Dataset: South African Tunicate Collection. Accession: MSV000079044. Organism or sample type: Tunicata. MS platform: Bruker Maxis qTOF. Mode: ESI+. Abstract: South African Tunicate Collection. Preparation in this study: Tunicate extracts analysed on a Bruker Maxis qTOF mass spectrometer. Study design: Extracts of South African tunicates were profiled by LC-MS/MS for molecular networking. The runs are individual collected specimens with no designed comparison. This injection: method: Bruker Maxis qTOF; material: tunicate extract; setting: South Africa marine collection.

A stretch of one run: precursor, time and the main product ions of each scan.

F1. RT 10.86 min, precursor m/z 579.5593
strong (>30%): 579.563
medium (5-30%): 577.592 577.544 577.434 576.541 576.428 565.473 564.376 509.476 495.477 453.418 426.375 411.269 403.414 402.395 386.304 385.358 357.321 342.293 319.303 305.253 291.199 244.172 225.077 204.135 184.075 151.076 150.100

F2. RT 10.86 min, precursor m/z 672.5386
strong (>30%): 672.544 670.491 670.434 669.587 669.528 669.445 668.582 610.466 530.377 529.383 421.307 382.232 325.167 293.170 251.090 250.142 208.132 197.089
medium (5-30%): 670.571 652.495 575.535 421.251 404.748 313.124 171.068 133.108 122.080 67.070

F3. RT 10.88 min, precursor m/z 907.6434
strong (>30%): 907.647
medium (5-30%): 905.561 904.755 904.619 866.607 845.520 627.355 448.356 184.074 171.142 149.098 121.099 100.115
weak (<5%): 905.954 905.501 677.503 605.413 528.421 487.379 205.134 188.145 132.082

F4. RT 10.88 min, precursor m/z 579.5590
strong (>30%): 579.560
medium (5-30%): 577.563 577.440 577.406 560.452 547.539 542.330 509.487 453.424 441.327 414.250 388.247 385.302 357.333 343.310 328.278 299.151 290.281 281.137 277.183 251.205 225.078 197.081 184.078 179.071 161.055 135.042 128.058

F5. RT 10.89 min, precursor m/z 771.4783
strong (>30%): 771.481 769.535 184.073
medium (5-30%): 769.947 769.473 768.580 767.561 756.547 747.026 714.503 712.475 658.211 605.396 602.357 542.334 526.376 484.343 421.253 392.026 352.179 337.107 334.167 314.138 286.142 260.243 207.127 166.071 156.099

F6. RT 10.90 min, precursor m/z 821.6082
strong (>30%): 821.605 184.073
medium (5-30%): 819.590 819.532 818.568 656.625 635.536 465.347 233.174 185.080 168.080 124.998
weak (<5%): 819.690 819.382 817.557 806.615 749.583 636.533 612.461 582.483 504.354 487.272 355.317 337.099 321.064 173.134 168.814 98.982

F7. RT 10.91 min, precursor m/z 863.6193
strong (>30%): 863.623
medium (5-30%): 861.668 861.610 861.596 861.533 859.574 673.958 451.993 441.292 190.059 184.076 107.081
weak (<5%): 862.089 859.723 677.038 517.430 423.264 399.249 323.271

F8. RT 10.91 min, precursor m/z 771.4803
strong (>30%): 771.486 769.546 184.073
medium (5-30%): 769.771 769.470 768.557 768.456 751.572 716.518 714.485 713.474 626.992 602.366 590.522 542.358 446.164 421.261 389.207 334.161 332.151 288.173 286.143 285.278 268.273 263.290 214.142 185.081 173.133

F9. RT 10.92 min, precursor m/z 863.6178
strong (>30%): 863.621
medium (5-30%): 861.609 860.558 801.541 324.271 321.132 271.203 184.074
weak (<5%): 861.893 861.554 861.448 859.551 800.551 683.538 668.388 626.337 606.409 605.407 603.437 515.484 498.282 368.294 327.179 307.262 283.266 280.075 227.208 185.076

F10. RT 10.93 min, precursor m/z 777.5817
strong (>30%): 777.583 184.075
medium (5-30%): 775.558 774.505 773.485 241.086 185.075 168.080 124.999
weak (<5%): 775.248 774.642 756.555 717.459 692.893 603.584 589.543 420.996 398.264 371.101 346.161 334.169 333.158 295.912 295.113 277.109 171.114 150.066 149.101

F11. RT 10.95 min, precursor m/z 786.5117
strong (>30%): 786.512 184.075
medium (5-30%): 783.573 783.480 782.554 729.503 728.503 727.497 726.492 705.572 674.382 670.429 614.365 420.248 400.243 364.174 347.166 346.165 329.155 328.156 318.169 300.163 272.164 254.153 226.160 185.074 168.078 135.119

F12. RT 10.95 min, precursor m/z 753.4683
strong (>30%): 753.470
medium (5-30%): 751.454 750.551 184.073
weak (<5%): 751.594 750.495 749.542 749.449 722.483 714.781 711.374 611.516 495.336 494.315 408.281 383.209 376.190 360.262 337.104 325.210 271.085 253.072 181.046 174.080 168.080 161.103 107.088 100.089
